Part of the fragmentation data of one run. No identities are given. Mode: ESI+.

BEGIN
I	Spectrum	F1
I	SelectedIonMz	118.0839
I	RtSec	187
m/e | Relative
---: | ---:
118.085 | 100.0
115.016 | 10.1
91.052 | 9.5
END

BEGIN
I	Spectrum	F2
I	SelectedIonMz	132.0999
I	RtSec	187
m/e | Relative
---: | ---:
132.100 | 83.6
120.025 | 7.1
113.962 | 14.8
86.093 | 100.0
END

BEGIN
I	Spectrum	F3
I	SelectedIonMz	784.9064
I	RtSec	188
m/e | Relative
---: | ---:
784.904 | 100.0
782.335 | 30.4
650.295 | 31.7
438.196 | 31.0
421.169 | 30.4
421.121 | 36.1
403.163 | 29.8
389.204 | 82.3
292.132 | 51.3
274.116 | 38.6
256.130 | 46.8
136.073 | 29.8
120.079 | 34.8
116.065 | 35.5
END

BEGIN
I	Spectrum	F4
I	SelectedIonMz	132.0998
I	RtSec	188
m/e | Relative
---: | ---:
132.101 | 100.0
123.016 | 12.8
100.939 | 9.5
86.092 | 82.7
END

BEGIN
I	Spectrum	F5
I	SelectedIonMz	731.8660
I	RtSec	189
m/e | Relative
---: | ---:
731.864 | 100.0
647.343 | 7.7
534.252 | 10.9
420.209 | 10.2
405.210 | 6.6
319.161 | 7.5
292.127 | 9.3
262.139 | 6.8
249.158 | 17.5
249.120 | 5.8
221.133 | 7.2
202.117 | 6.7
136.074 | 50.2
120.079 | 6.4
END

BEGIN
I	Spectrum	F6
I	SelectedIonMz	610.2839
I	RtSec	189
m/e | Relative
---: | ---:
610.289 | 100.0
608.377 | 32.8
607.376 | 22.7
591.282 | 21.9
544.744 | 37.0
488.194 | 20.6
438.765 | 23.1
327.135 | 23.1
245.189 | 26.5
217.120 | 29.0
197.135 | 23.5
120.077 | 21.0
101.067 | 21.4
86.091 | 61.3
END

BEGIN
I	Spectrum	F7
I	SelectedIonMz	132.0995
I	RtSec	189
m/e | Relative
---: | ---:
132.100 | 100.0
121.975 | 13.2
120.023 | 9.7
108.988 | 6.6
91.053 | 9.7
86.121 | 4.9
86.091 | 45.8
END

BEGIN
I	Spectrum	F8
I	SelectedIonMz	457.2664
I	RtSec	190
m/e | Relative
---: | ---:
455.172 | 21.2
440.190 | 18.9
342.204 | 100.0
263.118 | 19.3
243.133 | 74.1
229.164 | 20.5
225.129 | 17.0
216.145 | 28.6
215.138 | 86.5
214.122 | 17.0
201.120 | 17.0
198.133 | 20.8
116.065 | 35.1
86.094 | 22.8
END

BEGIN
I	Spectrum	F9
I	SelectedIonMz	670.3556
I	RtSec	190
m/e | Relative
---: | ---:
670.357 | 100.0
666.192 | 7.8
485.257 | 7.0
484.256 | 20.1
456.258 | 7.5
397.221 | 9.7
378.200 | 7.4
371.158 | 11.0
284.133 | 12.0
215.137 | 8.9
212.110 | 7.8
187.108 | 31.5
159.093 | 11.0
86.092 | 8.4
END

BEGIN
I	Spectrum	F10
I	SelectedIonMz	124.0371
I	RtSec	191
m/e | Relative
---: | ---:
124.037 | 100.0
117.956 | 4.0
99.943 | 2.9
END

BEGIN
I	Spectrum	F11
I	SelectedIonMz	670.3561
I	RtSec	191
m/e | Relative
---: | ---:
670.355 | 100.0
554.492 | 7.6
484.254 | 20.5
388.192 | 7.3
317.157 | 10.8
303.167 | 13.0
298.173 | 8.6
284.138 | 7.3
215.144 | 10.5
211.143 | 7.6
187.108 | 15.6
181.093 | 8.4
173.134 | 8.6
159.090 | 10.4
END

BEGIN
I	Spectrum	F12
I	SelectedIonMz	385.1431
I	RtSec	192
m/e | Relative
---: | ---:
383.219 | 8.5
383.167 | 5.5
304.173 | 26.6
303.170 | 100.0
273.122 | 22.2
245.127 | 5.3
181.100 | 12.3
180.100 | 77.7
126.053 | 11.3
124.074 | 5.9
120.080 | 12.8
116.067 | 39.0
98.058 | 5.6
84.081 | 5.5
END

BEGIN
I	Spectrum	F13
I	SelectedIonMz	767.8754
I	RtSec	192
m/e | Relative
---: | ---:
767.878 | 100.0
764.385 | 9.2
410.169 | 10.3
379.199 | 6.7
331.160 | 17.8
297.114 | 15.2
292.166 | 6.0
223.105 | 9.9
218.116 | 9.4
217.118 | 55.2
199.106 | 8.3
169.093 | 7.6
136.072 | 10.3
129.100 | 12.8
END

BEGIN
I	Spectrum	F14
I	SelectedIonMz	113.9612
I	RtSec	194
m/e | Relative
---: | ---:
113.961 | 100.0
104.010 | 7.8
103.506 | 15.3
100.943 | 7.4
END

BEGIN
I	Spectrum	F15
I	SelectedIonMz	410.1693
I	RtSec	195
m/e | Relative
---: | ---:
410.172 | 100.0
408.227 | 5.4
408.187 | 5.9
385.980 | 3.6
314.119 | 4.9
313.114 | 27.2
268.114 | 4.5
267.107 | 11.1
253.172 | 4.7
205.098 | 5.1
169.101 | 5.6
166.045 | 10.7
116.069 | 4.5
97.025 | 3.4
END

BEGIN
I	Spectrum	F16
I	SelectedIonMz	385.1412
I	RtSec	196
m/e | Relative
---: | ---:
371.180 | 4.7
339.199 | 5.7
304.169 | 14.3
303.170 | 100.0
273.122 | 13.5
245.131 | 11.3
181.105 | 12.4
180.101 | 95.7
162.091 | 5.7
126.053 | 14.6
125.078 | 6.3
124.075 | 19.3
116.067 | 22.6
98.058 | 4.8
END

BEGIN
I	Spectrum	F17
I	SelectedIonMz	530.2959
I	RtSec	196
m/e | Relative
---: | ---:
530.298 | 100.0
383.226 | 18.1
375.103 | 25.0
305.144 | 13.2
286.174 | 31.1
245.128 | 20.1
229.151 | 28.6
211.144 | 17.3
198.119 | 13.5
171.110 | 12.4
169.130 | 17.3
155.079 | 41.2
125.153 | 13.2
120.077 | 15.4
END

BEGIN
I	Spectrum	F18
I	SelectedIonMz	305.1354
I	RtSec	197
m/e | Relative
---: | ---:
305.135 | 100.0
303.166 | 6.0
251.095 | 4.9
245.154 | 5.2
235.056 | 6.9
203.173 | 7.0
197.017 | 6.1
181.106 | 10.6
180.100 | 52.9
147.113 | 4.6
124.074 | 13.3
120.079 | 7.3
113.057 | 6.0
94.062 | 4.6
END

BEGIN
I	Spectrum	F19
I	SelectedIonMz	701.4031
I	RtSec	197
m/e | Relative
---: | ---:
701.400 | 100.0
698.441 | 6.5
475.250 | 7.0
472.249 | 6.8
471.248 | 14.9
358.159 | 12.7
340.152 | 4.9
243.131 | 7.3
231.169 | 9.2
229.122 | 4.9
201.123 | 8.4
199.179 | 16.5
180.100 | 7.2
86.091 | 6.9
END

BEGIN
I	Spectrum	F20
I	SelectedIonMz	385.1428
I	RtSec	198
m/e | Relative
---: | ---:
385.145 | 3.1
383.199 | 4.2
305.178 | 5.9
304.176 | 10.9
303.170 | 100.0
273.124 | 5.9
254.151 | 3.4
245.124 | 4.5
181.105 | 7.4
180.100 | 78.9
162.090 | 3.3
138.089 | 3.3
124.075 | 11.2
116.069 | 17.4
END

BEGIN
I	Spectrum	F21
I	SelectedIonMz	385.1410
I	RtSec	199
m/e | Relative
---: | ---:
383.208 | 9.0
383.156 | 10.3
305.183 | 7.9
304.172 | 14.7
303.169 | 100.0
273.120 | 8.6
245.129 | 6.3
240.077 | 8.9
181.106 | 9.7
180.100 | 91.2
158.115 | 5.2
120.078 | 6.1
116.067 | 24.7
86.094 | 9.1
END

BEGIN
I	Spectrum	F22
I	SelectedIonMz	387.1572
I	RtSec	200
m/e | Relative
---: | ---:
385.177 | 8.9
306.179 | 2.9
305.185 | 20.3
304.169 | 4.0
303.167 | 4.4
273.197 | 2.6
245.130 | 3.5
182.136 | 3.2
182.102 | 2.6
181.104 | 12.9
180.101 | 100.0
146.120 | 2.6
126.051 | 3.6
116.069 | 4.4
END

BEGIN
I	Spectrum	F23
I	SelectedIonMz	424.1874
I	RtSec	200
m/e | Relative
---: | ---:
424.186 | 100.0
422.228 | 14.7
405.280 | 11.4
327.134 | 17.3
309.212 | 11.8
304.167 | 22.4
303.170 | 84.1
285.123 | 10.8
209.118 | 12.4
181.102 | 18.7
180.100 | 57.9
180.052 | 10.8
136.072 | 11.2
116.067 | 17.1
END

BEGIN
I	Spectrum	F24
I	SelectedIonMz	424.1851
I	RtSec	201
m/e | Relative
---: | ---:
424.185 | 100.0
422.229 | 5.7
389.273 | 4.7
327.130 | 22.9
303.204 | 6.0
303.181 | 5.8
275.145 | 4.3
180.100 | 14.9
180.067 | 4.6
167.083 | 3.9
147.042 | 4.1
129.098 | 5.4
124.074 | 3.8
86.093 | 4.7
END

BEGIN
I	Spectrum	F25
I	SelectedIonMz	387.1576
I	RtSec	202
m/e | Relative
---: | ---:
385.217 | 3.7
385.177 | 5.6
306.190 | 6.4
305.186 | 33.4
305.145 | 2.4
223.102 | 2.1
213.122 | 2.0
181.102 | 6.8
180.101 | 100.0
138.090 | 2.7
126.088 | 7.1
120.077 | 3.3
116.065 | 4.4
86.094 | 2.9
END

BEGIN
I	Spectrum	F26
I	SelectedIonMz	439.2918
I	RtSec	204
m/e | Relative
---: | ---:
439.292 | 100.0
327.190 | 39.0
326.207 | 14.6
325.225 | 5.9
324.228 | 36.8
229.153 | 17.7
228.123 | 16.2
215.136 | 24.3
211.143 | 49.5
200.127 | 11.6
184.152 | 5.3
183.148 | 16.7
116.068 | 26.8
86.093 | 19.9
END

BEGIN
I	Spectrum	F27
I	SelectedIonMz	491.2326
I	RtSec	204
m/e | Relative
---: | ---:
491.232 | 100.0
377.175 | 8.1
376.170 | 26.8
263.138 | 11.1
245.127 | 9.7
229.099 | 21.1
217.134 | 11.2
201.101 | 13.3
187.108 | 6.9
120.079 | 20.5
116.067 | 16.3
104.049 | 7.3
87.097 | 5.5
86.093 | 9.4
END

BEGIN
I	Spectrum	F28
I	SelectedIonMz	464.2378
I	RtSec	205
m/e | Relative
---: | ---:
464.237 | 100.0
462.273 | 8.5
461.222 | 8.4
398.213 | 8.1
379.168 | 9.6
367.188 | 18.7
279.162 | 10.0
268.112 | 7.5
253.147 | 7.9
213.126 | 9.3
196.957 | 7.2
183.112 | 7.5
157.064 | 8.2
130.064 | 10.2
END

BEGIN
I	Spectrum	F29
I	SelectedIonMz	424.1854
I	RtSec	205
m/e | Relative
---: | ---:
424.185 | 100.0
406.689 | 8.2
389.272 | 10.0
375.179 | 9.4
339.218 | 8.7
331.215 | 13.5
327.134 | 32.8
305.186 | 11.4
281.126 | 13.5
225.128 | 10.0
181.103 | 13.5
180.101 | 53.9
171.114 | 9.8
116.066 | 12.5
END

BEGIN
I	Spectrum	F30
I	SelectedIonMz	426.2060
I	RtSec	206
m/e | Relative
---: | ---:
426.203 | 4.5
424.184 | 14.4
326.123 | 2.7
306.189 | 6.9
305.186 | 34.8
245.184 | 2.3
236.139 | 2.3
213.127 | 3.2
181.102 | 4.8
181.063 | 2.3
180.101 | 100.0
180.065 | 2.1
116.074 | 2.5
86.094 | 4.8
END

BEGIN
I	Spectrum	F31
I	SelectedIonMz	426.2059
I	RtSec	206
m/e | Relative
---: | ---:
426.201 | 2.6
424.188 | 8.9
424.085 | 3.1
400.215 | 2.3
366.267 | 4.4
327.141 | 4.6
306.188 | 6.1
305.184 | 46.1
181.104 | 14.0
180.101 | 100.0
180.068 | 2.8
116.070 | 4.9
86.093 | 2.7
81.069 | 2.2
END

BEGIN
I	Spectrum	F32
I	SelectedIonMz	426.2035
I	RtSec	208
m/e | Relative
---: | ---:
424.238 | 4.1
424.186 | 10.1
408.173 | 4.3
389.268 | 3.6
371.255 | 6.2
353.248 | 5.6
306.188 | 13.6
305.186 | 54.8
197.132 | 4.7
181.106 | 12.0
180.101 | 100.0
169.099 | 3.3
116.067 | 9.7
86.093 | 4.3
END

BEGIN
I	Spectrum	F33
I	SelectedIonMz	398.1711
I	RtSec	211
m/e | Relative
---: | ---:
398.170 | 69.8
284.113 | 6.5
283.106 | 19.0
256.116 | 9.7
255.112 | 48.5
228.121 | 8.6
227.117 | 100.0
213.123 | 27.0
209.107 | 9.6
158.063 | 5.9
130.064 | 6.2
86.093 | 2.2
END

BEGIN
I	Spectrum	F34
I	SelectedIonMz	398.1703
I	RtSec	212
m/e | Relative
---: | ---:
398.171 | 100.0
284.109 | 6.0
283.106 | 37.2
256.115 | 7.8
255.113 | 49.4
228.120 | 11.1
227.118 | 93.1
214.126 | 2.2
213.122 | 35.8
210.107 | 3.3
209.107 | 5.5
158.062 | 2.9
130.062 | 5.5
116.068 | 2.2
END

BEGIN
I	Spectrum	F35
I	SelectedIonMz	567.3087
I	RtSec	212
m/e | Relative
---: | ---:
567.302 | 100.0
534.824 | 16.0
508.285 | 21.2
490.740 | 12.3
462.229 | 14.3
460.786 | 16.6
395.213 | 20.5
390.687 | 16.4
367.197 | 16.4
360.731 | 18.4
233.166 | 16.6
129.101 | 22.7
120.079 | 99.1
86.094 | 28.5
END

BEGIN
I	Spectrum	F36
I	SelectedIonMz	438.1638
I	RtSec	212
m/e | Relative
---: | ---:
438.163 | 100.0
435.229 | 10.8
420.151 | 13.4
418.231 | 9.2
405.265 | 8.7
387.245 | 7.6
369.241 | 7.3
326.206 | 14.0
323.102 | 14.8
305.089 | 12.2
269.193 | 15.0
209.139 | 8.0
120.078 | 7.5
116.066 | 16.2
END

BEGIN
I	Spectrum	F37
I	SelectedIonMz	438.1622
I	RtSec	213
m/e | Relative
---: | ---:
438.161 | 100.0
436.254 | 15.2
421.144 | 14.4
420.152 | 26.4
392.166 | 13.3
387.250 | 13.6
376.421 | 13.3
341.113 | 22.8
326.208 | 15.8
324.115 | 16.3
315.704 | 13.6
295.097 | 12.5
251.042 | 14.7
229.152 | 16.6
END

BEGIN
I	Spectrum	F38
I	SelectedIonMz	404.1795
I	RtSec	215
m/e | Relative
---: | ---:
404.181 | 79.2
402.191 | 10.0
387.255 | 16.3
386.173 | 24.3
358.167 | 15.0
316.656 | 10.5
289.117 | 10.2
287.144 | 8.5
273.116 | 13.9
230.158 | 10.7
230.119 | 14.5
229.156 | 100.0
221.128 | 9.9
120.078 | 9.9
END

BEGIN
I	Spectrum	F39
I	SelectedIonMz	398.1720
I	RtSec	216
m/e | Relative
---: | ---:
398.174 | 67.6
396.238 | 19.9
396.184 | 19.9
375.124 | 23.5
283.109 | 24.2
261.101 | 16.0
255.114 | 23.2
231.108 | 19.0
229.155 | 18.6
227.117 | 100.0
213.123 | 90.2
137.099 | 16.7
130.060 | 16.3
120.078 | 17.7
END

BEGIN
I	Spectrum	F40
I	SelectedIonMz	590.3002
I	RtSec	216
m/e | Relative
---: | ---:
590.300 | 62.0
588.297 | 3.9
475.242 | 5.2
360.190 | 7.1
245.126 | 8.9
231.114 | 5.6
214.124 | 14.6
213.123 | 100.0
203.120 | 17.8
197.129 | 3.6
169.126 | 3.4
155.116 | 9.1
120.077 | 17.5
116.068 | 9.8
END

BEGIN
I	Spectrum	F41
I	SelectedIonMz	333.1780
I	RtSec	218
m/e | Relative
---: | ---:
333.178 | 100.0
331.210 | 9.3
331.174 | 7.8
315.109 | 3.4
313.181 | 4.3
313.161 | 3.6
251.182 | 4.2
237.127 | 5.6
236.125 | 15.5
218.111 | 4.4
183.118 | 5.6
172.115 | 3.7
145.100 | 4.2
86.093 | 5.1
END

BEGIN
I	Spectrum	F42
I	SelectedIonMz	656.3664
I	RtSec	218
m/e | Relative
---: | ---:
656.365 | 100.0
538.311 | 7.0
537.305 | 13.6
396.213 | 7.3
375.245 | 8.6
374.245 | 24.6
283.127 | 20.3
277.156 | 6.0
261.159 | 43.2
249.159 | 12.5
233.164 | 39.1
136.074 | 28.3
120.080 | 21.2
86.092 | 8.8
END

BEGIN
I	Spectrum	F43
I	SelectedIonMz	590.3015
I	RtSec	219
m/e | Relative
---: | ---:
590.300 | 61.2
360.190 | 4.7
328.163 | 3.1
245.124 | 3.7
231.113 | 11.0
215.125 | 4.7
214.125 | 6.2
213.123 | 100.0
203.119 | 9.7
155.116 | 6.7
136.074 | 4.3
120.078 | 8.0
116.068 | 4.8
114.053 | 3.5
END

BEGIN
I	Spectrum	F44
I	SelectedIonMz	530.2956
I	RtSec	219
m/e | Relative
---: | ---:
530.298 | 100.0
528.259 | 9.6
494.233 | 8.6
415.232 | 18.6
360.189 | 13.7
317.191 | 12.6
246.132 | 11.5
217.132 | 49.5
201.122 | 14.9
171.112 | 9.1
156.072 | 11.6
150.057 | 8.6
136.077 | 17.6
86.092 | 18.6
END

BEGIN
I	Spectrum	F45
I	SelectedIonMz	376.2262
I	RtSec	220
m/e | Relative
---: | ---:
374.375 | 20.0
366.729 | 20.5
357.236 | 29.7
342.174 | 24.3
339.233 | 37.3
308.208 | 21.6
247.151 | 23.8
245.122 | 28.1
229.154 | 100.0
132.109 | 21.6
120.081 | 76.2
116.071 | 31.3
99.989 | 22.2
86.092 | 45.9
END

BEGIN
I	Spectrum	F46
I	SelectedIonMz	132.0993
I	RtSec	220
m/e | Relative
---: | ---:
132.100 | 100.0
122.017 | 6.3
113.963 | 6.3
106.067 | 10.8
86.095 | 91.2
END

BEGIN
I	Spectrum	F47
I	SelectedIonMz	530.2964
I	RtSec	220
m/e | Relative
---: | ---:
530.297 | 100.0
528.285 | 26.8
527.303 | 14.1
416.232 | 10.1
415.229 | 21.0
387.237 | 9.7
383.169 | 9.7
360.196 | 21.0
263.146 | 15.9
245.126 | 35.8
217.132 | 38.2
213.123 | 14.6
150.058 | 15.0
86.088 | 13.5
END

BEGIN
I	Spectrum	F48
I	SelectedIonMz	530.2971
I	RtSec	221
m/e | Relative
---: | ---:
530.298 | 100.0
510.182 | 12.7
387.245 | 13.9
386.170 | 12.7
289.187 | 12.2
263.134 | 19.3
259.170 | 16.2
245.128 | 27.9
217.132 | 41.1
215.141 | 27.5
150.057 | 13.9
136.078 | 16.7
120.077 | 12.2
86.090 | 13.9
END

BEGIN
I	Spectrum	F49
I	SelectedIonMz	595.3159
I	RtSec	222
m/e | Relative
---: | ---:
595.311 | 63.6
593.304 | 33.4
592.279 | 20.7
523.261 | 40.3
522.757 | 64.9
449.219 | 31.5
385.218 | 29.2
293.182 | 48.9
225.170 | 34.8
213.119 | 39.7
146.118 | 71.5
120.077 | 100.0
101.068 | 26.9
86.094 | 20.3
END

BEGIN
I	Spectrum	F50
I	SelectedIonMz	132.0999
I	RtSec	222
m/e | Relative
---: | ---:
132.101 | 84.9
113.960 | 5.2
109.030 | 7.5
86.094 | 100.0
END

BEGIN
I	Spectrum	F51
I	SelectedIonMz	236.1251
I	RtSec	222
m/e | Relative
---: | ---:
236.127 | 100.0
229.099 | 7.0
227.128 | 12.0
219.134 | 5.5
214.115 | 5.5
202.146 | 8.1
192.109 | 9.6
167.022 | 8.6
164.059 | 7.3
131.083 | 6.2
97.060 | 5.7
86.093 | 7.3
85.099 | 7.3
83.082 | 7.5
END

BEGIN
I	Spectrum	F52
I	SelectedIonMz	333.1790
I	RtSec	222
m/e | Relative
---: | ---:
333.179 | 100.0
320.969 | 8.8
320.109 | 8.8
304.075 | 10.7
237.101 | 9.3
236.123 | 45.5
218.113 | 9.6
204.082 | 10.1
201.164 | 11.5
163.150 | 9.3
136.085 | 9.3
131.081 | 9.0
120.082 | 11.0
107.082 | 13.1
END

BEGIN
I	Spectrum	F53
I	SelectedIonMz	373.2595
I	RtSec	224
m/e | Relative
---: | ---:
373.260 | 100.0
371.257 | 47.1
371.223 | 13.5
356.233 | 16.7
353.249 | 25.8
335.236 | 10.2
274.194 | 24.0
253.197 | 13.3
213.159 | 22.2
211.149 | 10.3
161.107 | 17.9
158.101 | 10.7
144.079 | 40.9
86.094 | 30.5
END

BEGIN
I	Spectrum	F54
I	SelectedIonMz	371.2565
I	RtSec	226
m/e | Relative
---: | ---:
371.262 | 65.7
369.229 | 30.6
357.123 | 20.1
353.240 | 40.6
335.233 | 16.9
274.188 | 22.2
267.157 | 14.8
252.184 | 17.7
245.145 | 16.9
241.201 | 13.2
229.142 | 14.0
215.138 | 100.0
197.137 | 17.2
144.080 | 33.0
END

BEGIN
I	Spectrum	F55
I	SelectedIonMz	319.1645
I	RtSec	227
m/e | Relative
---: | ---:
319.165 | 70.0
303.166 | 15.3
302.164 | 13.0
301.154 | 51.2
291.170 | 17.2
273.160 | 25.5
194.080 | 83.4
176.140 | 14.2
176.069 | 10.6
168.105 | 11.2
166.086 | 100.0
150.090 | 16.3
148.074 | 58.9
136.073 | 11.9
END

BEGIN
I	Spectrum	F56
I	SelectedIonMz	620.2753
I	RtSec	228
m/e | Relative
---: | ---:
620.278 | 100.0
505.218 | 11.0
360.193 | 28.2
360.164 | 7.8
358.145 | 14.0
340.130 | 13.4
263.138 | 11.1
261.093 | 12.8
245.129 | 32.5
233.095 | 30.6
218.137 | 12.7
217.133 | 57.8
185.094 | 9.9
167.082 | 16.1
END

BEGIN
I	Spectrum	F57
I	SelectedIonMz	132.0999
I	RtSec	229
m/e | Relative
---: | ---:
132.100 | 100.0
121.029 | 5.9
113.960 | 7.2
112.027 | 18.9
108.983 | 8.3
86.094 | 50.4
86.067 | 5.9
END

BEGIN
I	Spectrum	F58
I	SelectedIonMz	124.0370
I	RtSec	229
m/e | Relative
---: | ---:
124.037 | 100.0
122.024 | 2.7
120.973 | 3.1
106.030 | 2.5
END

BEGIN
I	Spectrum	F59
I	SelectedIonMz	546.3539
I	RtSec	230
m/e | Relative
---: | ---:
546.354 | 100.0
543.336 | 4.2
527.005 | 10.0
526.505 | 7.9
510.326 | 4.0
499.259 | 4.4
340.193 | 4.3
299.139 | 5.1
229.151 | 8.9
226.089 | 5.5
187.139 | 5.5
156.072 | 20.6
136.074 | 5.5
110.067 | 9.1
END

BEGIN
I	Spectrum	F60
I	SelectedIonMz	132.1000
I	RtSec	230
m/e | Relative
---: | ---:
132.098 | 94.1
129.124 | 7.4
126.994 | 6.2
113.961 | 4.1
112.026 | 10.1
107.021 | 8.6
91.945 | 3.3
90.904 | 5.0
88.008 | 7.1
87.101 | 10.9
86.974 | 7.1
86.093 | 100.0
END

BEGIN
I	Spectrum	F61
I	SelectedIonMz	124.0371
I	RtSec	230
m/e | Relative
---: | ---:
124.039 | 100.0
109.942 | 2.9
96.042 | 3.6
95.055 | 3.3
END

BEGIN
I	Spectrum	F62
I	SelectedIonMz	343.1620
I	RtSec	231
m/e | Relative
---: | ---:
343.162 | 93.0
331.216 | 14.2
302.881 | 10.9
231.121 | 9.9
230.117 | 100.0
228.104 | 10.7
202.120 | 48.0
200.104 | 8.5
196.081 | 7.7
155.091 | 8.7
131.049 | 9.0
102.894 | 8.5
99.039 | 8.0
86.096 | 10.7
END

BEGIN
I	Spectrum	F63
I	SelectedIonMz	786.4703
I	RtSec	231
m/e | Relative
---: | ---:
786.474 | 100.0
670.385 | 8.1
669.391 | 17.8
556.322 | 8.8
377.134 | 12.3
342.202 | 8.1
341.215 | 33.2
329.175 | 24.8
324.193 | 8.8
311.169 | 9.2
228.133 | 36.0
216.098 | 9.4
200.139 | 34.1
183.111 | 11.1
END

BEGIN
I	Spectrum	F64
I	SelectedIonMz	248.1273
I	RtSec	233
m/e | Relative
---: | ---:
248.128 | 100.0
245.118 | 6.2
226.099 | 6.6
224.033 | 7.0
202.115 | 7.0
174.978 | 5.7
168.988 | 5.9
133.064 | 6.6
124.084 | 9.0
117.060 | 5.7
116.067 | 31.8
106.075 | 6.6
105.068 | 17.4
99.920 | 7.4
END

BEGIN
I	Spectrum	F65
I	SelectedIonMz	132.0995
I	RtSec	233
m/e | Relative
---: | ---:
132.099 | 100.0
122.020 | 4.2
113.963 | 24.0
91.049 | 4.2
88.012 | 5.7
86.094 | 60.8
END

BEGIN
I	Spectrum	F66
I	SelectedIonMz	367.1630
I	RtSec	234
m/e | Relative
---: | ---:
367.163 | 100.0
365.194 | 5.6
365.151 | 3.5
359.240 | 3.7
348.161 | 4.3
329.176 | 3.8
271.113 | 5.7
270.110 | 33.3
267.174 | 3.6
255.195 | 3.4
255.129 | 3.7
210.067 | 3.4
183.146 | 3.7
182.115 | 3.8
END

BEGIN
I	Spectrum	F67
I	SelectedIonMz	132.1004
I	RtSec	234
m/e | Relative
---: | ---:
132.099 | 100.0
124.016 | 10.7
122.016 | 8.3
116.066 | 11.6
115.967 | 8.3
113.961 | 8.3
111.016 | 15.3
108.986 | 9.9
87.097 | 20.3
86.094 | 91.3
END

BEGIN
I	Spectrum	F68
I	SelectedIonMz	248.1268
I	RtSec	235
m/e | Relative
---: | ---:
248.128 | 100.0
246.181 | 9.3
230.122 | 11.9
202.122 | 8.2
180.085 | 11.3
178.048 | 9.3
177.088 | 7.9
175.002 | 7.6
136.035 | 9.6
132.050 | 12.4
122.979 | 7.6
119.043 | 9.6
116.066 | 17.5
105.066 | 15.5
END

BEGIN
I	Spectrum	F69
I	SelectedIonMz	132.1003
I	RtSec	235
m/e | Relative
---: | ---:
132.101 | 100.0
127.052 | 3.9
113.964 | 15.2
108.910 | 3.2
87.097 | 6.0
86.094 | 29.7
END

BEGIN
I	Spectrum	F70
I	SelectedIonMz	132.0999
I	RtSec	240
m/e | Relative
---: | ---:
132.102 | 100.0
122.010 | 5.6
115.996 | 7.9
113.964 | 6.6
109.034 | 7.6
87.097 | 24.5
86.093 | 60.9
END

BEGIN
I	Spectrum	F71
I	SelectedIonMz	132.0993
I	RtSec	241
m/e | Relative
---: | ---:
132.100 | 62.4
113.940 | 8.1
87.097 | 6.2
86.094 | 100.0
END

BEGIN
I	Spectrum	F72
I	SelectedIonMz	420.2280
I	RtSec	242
m/e | Relative
---: | ---:
420.228 | 100.0
418.225 | 11.1
418.171 | 8.6
404.282 | 13.7
387.251 | 24.3
383.221 | 10.1
369.240 | 31.8
341.242 | 11.3
296.149 | 10.1
295.143 | 87.5
293.105 | 8.3
291.178 | 8.3
211.140 | 10.5
170.159 | 8.3
END

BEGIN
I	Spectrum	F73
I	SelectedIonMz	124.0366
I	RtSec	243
m/e | Relative
---: | ---:
124.036 | 100.0
113.965 | 8.3
80.048 | 7.6
78.029 | 7.0
END

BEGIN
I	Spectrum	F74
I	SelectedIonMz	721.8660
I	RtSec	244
m/e | Relative
---: | ---:
721.865 | 100.0
719.304 | 16.3
684.373 | 14.0
665.300 | 18.0
617.263 | 13.3
575.923 | 13.7
498.308 | 14.7
423.134 | 20.0
313.189 | 14.0
217.132 | 13.7
213.108 | 13.7
183.070 | 13.0
171.112 | 31.0
120.078 | 32.7
END

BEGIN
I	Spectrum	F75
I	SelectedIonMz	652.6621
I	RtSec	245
m/e | Relative
---: | ---:
647.320 | 34.5
646.652 | 43.9
614.309 | 38.6
576.285 | 34.2
575.787 | 48.0
567.264 | 43.9
566.784 | 45.1
565.308 | 57.3
482.206 | 75.2
403.713 | 45.9
219.134 | 100.0
212.100 | 95.9
211.118 | 37.8
86.094 | 68.3
END

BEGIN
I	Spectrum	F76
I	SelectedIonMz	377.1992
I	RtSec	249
m/e | Relative
---: | ---:
375.211 | 29.1
357.202 | 16.4
295.228 | 47.9
277.212 | 100.0
255.177 | 16.0
251.113 | 27.7
249.144 | 17.4
245.134 | 18.3
241.208 | 18.8
227.129 | 22.1
179.143 | 54.4
163.111 | 24.9
155.102 | 31.4
120.094 | 17.4
END

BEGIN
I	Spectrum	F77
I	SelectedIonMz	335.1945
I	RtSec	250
m/e | Relative
---: | ---:
335.194 | 100.0
333.172 | 5.2
326.663 | 9.8
326.156 | 21.2
325.148 | 6.9
305.206 | 6.7
272.150 | 4.0
253.173 | 4.0
238.144 | 11.5
195.089 | 4.2
150.062 | 6.3
138.050 | 10.4
104.049 | 3.9
83.082 | 4.5
END

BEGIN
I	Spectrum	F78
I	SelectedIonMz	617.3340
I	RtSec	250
m/e | Relative
---: | ---:
617.330 | 100.0
615.570 | 5.9
615.311 | 7.1
520.371 | 12.2
519.377 | 30.1
519.344 | 18.0
492.248 | 16.2
483.317 | 8.5
367.159 | 6.9
315.172 | 5.7
213.125 | 6.3
202.082 | 7.3
148.072 | 5.7
86.092 | 10.1
END

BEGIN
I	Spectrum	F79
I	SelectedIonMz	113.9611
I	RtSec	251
m/e | Relative
---: | ---:
113.961 | 100.0
108.957 | 10.7
90.944 | 9.5
88.986 | 11.9
END

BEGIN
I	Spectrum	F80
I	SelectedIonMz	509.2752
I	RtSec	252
m/e | Relative
---: | ---:
509.271 | 48.1
507.324 | 21.0
507.285 | 24.7
391.147 | 23.0
328.867 | 17.3
303.166 | 17.3
250.090 | 17.7
246.110 | 55.6
215.142 | 23.5
180.100 | 100.0
145.084 | 23.5
144.079 | 39.5
125.097 | 23.0
86.093 | 21.4
END

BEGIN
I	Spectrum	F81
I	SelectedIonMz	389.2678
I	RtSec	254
m/e | Relative
---: | ---:
389.268 | 75.1
387.251 | 7.2
372.261 | 19.6
371.258 | 100.0
354.251 | 15.3
353.247 | 65.6
351.233 | 9.7
343.259 | 9.0
335.233 | 19.4
317.229 | 6.8
297.181 | 6.3
211.147 | 7.2
159.117 | 15.3
157.099 | 9.3
END

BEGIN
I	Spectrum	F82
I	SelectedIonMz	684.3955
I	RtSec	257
m/e | Relative
---: | ---:
684.399 | 100.0
667.387 | 8.2
537.311 | 26.9
374.242 | 22.8
311.161 | 20.0
262.156 | 8.2
261.160 | 59.2
249.161 | 9.0
234.166 | 8.9
233.164 | 61.7
148.097 | 22.5
136.070 | 13.1
120.079 | 31.7
86.095 | 8.4
END

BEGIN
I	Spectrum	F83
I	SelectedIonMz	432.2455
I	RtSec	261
m/e | Relative
---: | ---:
432.246 | 100.0
430.212 | 3.3
417.338 | 3.0
353.171 | 3.1
352.234 | 2.0
335.194 | 15.0
333.212 | 2.4
290.194 | 3.3
289.190 | 6.4
279.128 | 2.0
236.124 | 6.8
225.105 | 1.9
214.271 | 2.3
124.037 | 2.4
END

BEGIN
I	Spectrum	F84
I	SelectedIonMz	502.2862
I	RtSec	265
m/e | Relative
---: | ---:
502.284 | 100.0
500.370 | 6.1
500.292 | 7.0
371.247 | 17.7
369.246 | 8.4
342.180 | 6.1
274.191 | 22.3
229.097 | 15.5
211.146 | 14.8
201.100 | 9.1
183.154 | 10.9
161.105 | 13.1
144.078 | 21.0
104.050 | 7.0
END

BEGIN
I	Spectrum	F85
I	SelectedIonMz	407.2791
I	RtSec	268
m/e | Relative
---: | ---:
405.766 | 30.5
405.258 | 57.1
390.262 | 32.3
389.268 | 59.3
387.253 | 85.4
373.280 | 32.7
371.260 | 100.0
351.236 | 37.2
341.123 | 23.0
231.171 | 24.3
219.142 | 23.4
211.149 | 23.0
209.133 | 28.3
161.126 | 24.8
END

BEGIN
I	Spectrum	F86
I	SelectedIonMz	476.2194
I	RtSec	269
m/e | Relative
---: | ---:
474.336 | 19.9
452.266 | 11.4
451.169 | 13.2
361.159 | 46.3
325.187 | 13.8
279.138 | 22.7
215.091 | 23.0
214.091 | 65.0
186.096 | 19.3
137.095 | 20.3
136.071 | 19.6
119.045 | 12.9
117.034 | 100.0
116.067 | 14.1
END

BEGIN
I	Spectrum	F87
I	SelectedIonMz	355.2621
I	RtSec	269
m/e | Relative
---: | ---:
355.264 | 100.0
353.261 | 31.7
347.687 | 18.1
327.691 | 17.6
313.302 | 21.1
268.047 | 17.6
240.008 | 18.1
237.147 | 26.6
211.139 | 18.1
210.145 | 20.6
181.077 | 28.1
153.131 | 20.1
133.105 | 18.6
81.069 | 17.1
END

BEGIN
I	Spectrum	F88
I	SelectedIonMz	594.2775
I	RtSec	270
m/e | Relative
---: | ---:
497.315 | 12.9
496.306 | 44.1
479.302 | 22.3
478.307 | 29.2
461.291 | 14.2
460.292 | 100.0
453.270 | 12.0
344.172 | 15.9
337.254 | 32.3
320.242 | 11.6
319.240 | 16.4
227.139 | 17.2
213.258 | 11.8
209.131 | 10.9
END

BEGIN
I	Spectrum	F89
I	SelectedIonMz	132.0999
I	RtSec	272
m/e | Relative
---: | ---:
132.100 | 87.5
121.965 | 8.6
118.978 | 7.0
111.027 | 9.8
87.095 | 18.4
86.094 | 100.0
76.022 | 15.2
END

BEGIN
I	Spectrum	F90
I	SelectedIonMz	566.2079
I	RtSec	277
m/e | Relative
---: | ---:
563.331 | 4.9
563.225 | 4.7
545.195 | 5.9
544.193 | 23.0
543.191 | 100.0
526.188 | 5.7
525.184 | 18.5
464.241 | 5.7
463.228 | 8.3
446.228 | 17.8
445.225 | 63.8
428.222 | 11.1
427.215 | 35.2
409.200 | 7.5
END

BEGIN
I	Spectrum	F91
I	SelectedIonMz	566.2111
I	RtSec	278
m/e | Relative
---: | ---:
545.197 | 11.9
544.195 | 19.1
543.193 | 100.0
526.185 | 4.0
525.183 | 18.1
464.241 | 4.8
463.235 | 12.1
446.230 | 14.4
445.227 | 38.8
429.220 | 3.2
428.223 | 7.4
427.215 | 34.8
409.200 | 9.7
371.259 | 4.4
END

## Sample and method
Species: Mus musculus
Acquired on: maXis
Preparation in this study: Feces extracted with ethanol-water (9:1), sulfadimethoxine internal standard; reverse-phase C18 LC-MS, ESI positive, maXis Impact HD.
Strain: C57Bl/6
Health: NASH, HCC, no IgA
Antibiotics: none
Genotype: Iga knockout
Time: 11 months
Method: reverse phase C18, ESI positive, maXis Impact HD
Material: feces
Extract: ethanol-water (9:1)
Treatment: high-fat diet
Dataset: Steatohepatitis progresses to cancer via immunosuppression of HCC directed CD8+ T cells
